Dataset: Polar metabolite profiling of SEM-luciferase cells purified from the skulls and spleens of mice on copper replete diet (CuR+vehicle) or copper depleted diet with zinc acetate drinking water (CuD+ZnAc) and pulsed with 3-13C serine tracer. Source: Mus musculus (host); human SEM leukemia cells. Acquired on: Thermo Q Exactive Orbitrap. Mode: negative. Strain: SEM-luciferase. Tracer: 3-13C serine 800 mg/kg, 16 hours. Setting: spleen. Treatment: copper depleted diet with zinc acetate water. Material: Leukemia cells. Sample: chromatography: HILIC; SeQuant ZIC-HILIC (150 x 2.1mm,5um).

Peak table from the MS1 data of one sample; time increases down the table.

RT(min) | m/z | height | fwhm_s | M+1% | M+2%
6.23 | 193.012 | 4.6e5 | 13 | - | -
6.23 | 525.046 | 4.6e5 | 8 | - | -
6.23 | 215.838 | 4.4e5 | 13 | - | -
6.23 | 124.988 | 3.5e5 | 24 | - | -
6.23 | 109.030 | 2.8e5 | 15 | - | -
6.25 | 141.020 | 3.0e6 | 24 | - | -
6.25 | 453.090 | 2.1e6 | 18 | 20 | -
6.25 | 113.025 | 2.0e6 | 22 | - | -
6.25 | 153.020 | 2.0e6 | 23 | - | -
6.25 | 169.015 | 1.9e6 | 22 | - | -
6.25 | 260.055 | 1.3e6 | 16 | - | -
6.25 | 469.085 | 1.3e6 | 23 | - | -
6.25 | 475.072 | 9.9e5 | 17 | - | -
6.25 | 457.061 | 7.9e5 | 16 | - | -
6.25 | 199.991 | 7.3e5 | 65 | - | -
6.25 | 197.977 | 6.4e5 | 62 | - | -
6.25 | 193.036 | 6.1e5 | 28 | - | -
6.25 | 199.025 | 5.6e5 | 31 | - | -
6.25 | 608.976 | 5.5e5 | 25 | - | -
6.25 | 144.031 | 5.3e5 | 68 | - | -
6.25 | 143.108 | 4.6e5 | 62 | - | -
6.25 | 244.055 | 4.5e5 | 20 | - | -
6.25 | 283.044 | 4.3e5 | 15 | - | -
6.25 | 392.049 | 4.1e5 | 24 | - | -
6.25 | 166.015 | 3.9e5 | 68 | - | -
6.25 | 213.041 | 3.8e5 | 24 | - | -
6.25 | 437.076 | 3.4e5 | 14 | - | -
6.25 | 155.035 | 3.3e5 | 33 | - | -
6.25 | 164.029 | 2.6e5 | 10 | - | -
6.27 | 180.067 | 2.6e6 | 13 | - | -
6.27 | 287.059 | 1.9e6 | 14 | - | -
6.27 | 183.030 | 1.3e6 | 18 | - | -
6.27 | 109.041 | 1.0e6 | 5 | - | -
6.27 | 106.041 | 9.1e5 | 10 | - | -
6.27 | 323.044 | 8.7e5 | 16 | - | -
6.27 | 225.041 | 7.8e5 | 24 | - | -
6.27 | 274.057 | 6.9e5 | 12 | - | -
6.27 | 257.996 | 6.6e5 | 27 | - | -
6.27 | 343.066 | 6.4e5 | 10 | - | -
6.27 | 206.992 | 6.3e5 | 13 | - | -
6.27 | 172.958 | 6.2e5 | 15 | - | -
6.27 | 226.019 | 6.0e5 | 25 | - | -
6.27 | 153.992 | 5.9e5 | 22 | - | -
6.27 | 227.202 | 5.5e5 | 72 | - | -
6.27 | 114.937 | 5.5e5 | 48 | - | -
6.27 | 458.041 | 4.1e5 | 13 | - | -
6.27 | 132.030 | 3.8e5 | 32 | - | -
6.27 | 319.021 | 3.6e5 | 22 | - | -
6.27 | 213.002 | 3.5e5 | 43 | - | -
6.27 | 118.999 | 3.4e5 | 27 | - | -
6.27 | 135.045 | 3.4e5 | 29 | - | -
6.29 | 155.001 | 2.0e6 | 24 | - | -
6.29 | 479.087 | 1.2e6 | 28 | - | -
6.29 | 545.114 | 1.1e6 | 12 | 39 | 41
6.29 | 297.047 | 1.0e6 | 9 | - | -
6.29 | 186.087 | 8.5e5 | 13 | - | -
6.29 | 487.096 | 8.0e5 | 18 | - | -
6.29 | 189.091 | 7.1e5 | 12 | - | -
6.29 | 435.079 | 6.3e5 | 12 | - | -
6.29 | 397.043 | 5.0e5 | 12 | - | -
6.29 | 127.040 | 4.8e5 | 16 | - | -
6.29 | 281.249 | 4.7e5 | 16 | - | -
6.29 | 286.063 | 4.5e5 | 12 | - | -
6.29 | 279.037 | 4.2e5 | 10 | - | -
6.29 | 241.036 | 4.0e5 | 25 | - | -
6.29 | 493.083 | 3.9e5 | 9 | - | -
6.29 | 101.061 | 3.4e5 | 61 | - | -
6.29 | 181.014 | 3.2e5 | 20 | - | -
6.29 | 595.995 | 2.8e5 | 13 | - | -
6.29 | 160.026 | 2.6e5 | 13 | - | -
6.31 | 531.118 | 2.4e6 | 16 | 23 | -
6.31 | 218.036 | 1.9e6 | 9 | - | -
6.31 | 374.079 | 1.2e6 | 13 | - | -
6.31 | 458.904 | 1.0e6 | 30 | - | -
6.31 | 261.048 | 1.0e6 | 16 | - | -
6.31 | 212.076 | 1.0e6 | 61 | - | -
6.31 | 347.027 | 1.0e6 | 29 | - | -
6.31 | 221.082 | 6.7e5 | 68 | - | -
6.31 | 277.038 | 5.9e5 | 14 | - | -
6.31 | 253.034 | 5.7e5 | 18 | - | -
6.31 | 143.035 | 5.6e5 | 30 | - | -
6.31 | 215.020 | 5.6e5 | 18 | - | -
6.31 | 233.048 | 5.5e5 | 14 | - | -
6.31 | 433.064 | 4.9e5 | 17 | - | -
6.31 | 367.008 | 3.9e5 | 47 | - | -
6.31 | 96.009 | 3.5e5 | 74 | - | -
6.31 | 386.817 | 2.4e5 | 12 | - | -
6.33 | 257.971 | 5.9e5 | 32 | - | -
6.33 | 124.994 | 5.7e5 | 28 | - | -
6.33 | 274.981 | 4.1e5 | 10 | - | -
6.33 | 269.132 | 3.5e5 | 46 | - | -
6.33 | 202.044 | 3.2e5 | 37 | - | -
6.33 | 195.030 | 3.1e5 | 22 | - | -
6.33 | 183.000 | 2.7e5 | 38 | - | -
6.33 | 387.020 | 2.6e5 | 14 | - | -
6.33 | 178.044 | 2.2e5 | 7 | - | -
6.35 | 149.046 | 5.0e5 | 21 | - | -
6.35 | 125.900 | 4.6e5 | 22 | - | -
6.35 | 378.135 | 4.1e5 | 10 | - | -
6.35 | 112.017 | 4.0e5 | 14 | - | -
6.35 | 370.060 | 3.9e5 | 27 | - | -
6.35 | 74.025 | 3.3e5 | 62 | - | -
6.37 | 123.902 | 1.2e6 | 59 | - | -
6.37 | 256.237 | 9.2e5 | 67 | - | -
6.37 | 401.059 | 8.2e5 | 42 | - | -
6.37 | 207.030 | 5.6e5 | 35 | - | -
6.37 | 593.119 | 5.2e5 | 16 | - | -
6.37 | 325.068 | 4.5e5 | 20 | - | -
6.37 | 517.213 | 3.9e5 | 29 | - | -
6.37 | 281.029 | 3.5e5 | 20 | - | -
6.37 | 345.084 | 3.3e5 | 14 | - | -
6.37 | 139.994 | 3.1e5 | 12 | - | -
6.37 | 405.030 | 2.9e5 | 24 | - | -
6.37 | 221.155 | 2.4e5 | 10 | - | -
6.37 | 142.051 | 2.3e5 | 15 | - | -
6.37 | 515.091 | 1.9e5 | 5 | - | -
6.38 | 100.004 | 1.1e6 | 77 | - | -
6.38 | 474.088 | 7.2e5 | 22 | - | -
6.38 | 530.121 | 5.8e5 | 18 | - | -
6.38 | 460.902 | 4.5e5 | 43 | - | -
6.38 | 135.971 | 3.9e5 | 59 | - | -
6.38 | 471.100 | 3.0e5 | 15 | - | -
6.38 | 170.046 | 2.1e5 | 5 | - | -
6.40 | 276.073 | 3.5e5 | 22 | - | -
6.40 | 427.941 | 3.5e5 | 16 | - | -
6.40 | 351.013 | 3.3e5 | 15 | - | -
6.40 | 419.066 | 3.2e5 | 15 | - | -
6.42 | 80.012 | 4.4e5 | 57 | - | -
6.42 | 156.031 | 3.8e5 | 40 | - | -
6.42 | 143.072 | 3.6e5 | 44 | - | -
6.42 | 223.025 | 2.6e5 | 29 | - | -
6.42 | 142.981 | 2.2e5 | 12 | - | -
6.44 | 127.004 | 2.9e6 | 29 | 9 | -
6.44 | 297.154 | 2.0e6 | 76 | - | -
6.44 | 523.076 | 5.6e5 | 22 | - | -
6.44 | 251.078 | 4.4e5 | 37 | - | -
6.44 | 210.034 | 4.0e5 | 68 | - | -
6.46 | 170.994 | 1.1e6 | 14 | - | -
6.46 | 292.032 | 4.1e5 | 46 | - | -
6.46 | 153.992 | 3.8e5 | 22 | - | -
6.46 | 241.218 | 2.7e5 | 42 | - | -
6.48 | 324.066 | 1.6e6 | 21 | - | -
6.48 | 134.048 | 1.1e6 | 131 | - | -
6.48 | 575.109 | 7.8e5 | 13 | - | -
6.48 | 505.065 | 5.0e5 | 22 | - | -
6.48 | 127.040 | 3.3e5 | 15 | - | -
6.48 | 98.490 | 2.6e5 | 13 | - | -
6.48 | 295.068 | 2.4e5 | 12 | - | -
6.48 | 204.979 | 1.8e5 | 14 | - | -
6.50 | 305.052 | 9.8e5 | 52 | - | -
6.50 | 291.009 | 8.9e5 | 18 | - | -
6.50 | 244.008 | 4.5e5 | 22 | - | -
6.50 | 415.010 | 3.8e5 | 29 | - | -
6.50 | 302.053 | 3.8e5 | 22 | - | -
6.50 | 292.068 | 3.5e5 | 43 | - | -
6.50 | 222.982 | 3.3e5 | 35 | - | -
6.50 | 171.067 | 3.2e5 | 39 | - | -
6.50 | 549.987 | 3.1e5 | 15 | - | -
6.50 | 153.994 | 2.8e5 | 14 | - | -
6.50 | 341.197 | 2.8e5 | 23 | - | -
6.50 | 395.996 | 2.0e5 | 13 | - | -
6.50 | 206.164 | 1.9e5 | 10 | - | -
6.52 | 100.986 | 1.1e6 | 44 | - | -
6.52 | 364.054 | 7.0e5 | 35 | - | -
6.52 | 217.036 | 6.1e5 | 40 | - | -
6.52 | 313.165 | 4.7e5 | 60 | - | -
6.52 | 229.036 | 4.3e5 | 37 | - | -
6.52 | 223.046 | 4.3e5 | 24 | - | -
6.52 | 451.092 | 3.9e5 | 21 | - | -
6.52 | 200.986 | 3.4e5 | 63 | - | -
6.52 | 173.046 | 3.3e5 | 23 | - | -
6.52 | 409.028 | 2.7e5 | 14 | - | -
6.52 | 233.067 | 2.7e5 | 36 | - | -
6.52 | 503.197 | 2.6e5 | 22 | - | -
6.52 | 139.023 | 2.1e5 | 9 | - | -
6.52 | 100.988 | 1.8e5 | 5 | - | -
6.54 | 257.031 | 1.0e6 | 18 | - | -
6.54 | 584.978 | 4.7e5 | 25 | - | -
6.54 | 425.059 | 3.9e5 | 16 | - | -
6.54 | 366.972 | 3.5e5 | 36 | - | -
6.54 | 145.051 | 2.9e5 | 44 | - | -
6.54 | 191.057 | 2.2e5 | 15 | - | -
6.54 | 122.968 | 2.0e5 | 10 | - | -
6.56 | 269.213 | 4.2e5 | 72 | - | -
6.56 | 189.052 | 3.4e5 | 42 | - | -
6.56 | 224.003 | 2.6e5 | 13 | - | -
6.56 | 244.974 | 2.4e5 | 13 | - | -
6.56 | 154.981 | 2.1e5 | 6 | - | -
6.58 | 157.124 | 1.2e6 | 65 | - | -
6.58 | 331.049 | 9.0e5 | 28 | - | -
6.58 | 228.000 | 7.1e5 | 28 | - | -
6.58 | 131.018 | 6.7e5 | 30 | - | -
6.58 | 194.992 | 6.1e5 | 42 | - | -
6.58 | 404.046 | 5.3e5 | 46 | - | -
6.58 | 197.997 | 4.9e5 | 28 | - | -
6.58 | 391.090 | 4.1e5 | 25 | - | -
6.58 | 326.014 | 3.0e5 | 9 | - | -
6.58 | 422.005 | 2.4e5 | 21 | - | -
6.58 | 130.088 | 2.3e5 | 14 | - | -
6.60 | 85.005 | 9.4e5 | 24 | - | -
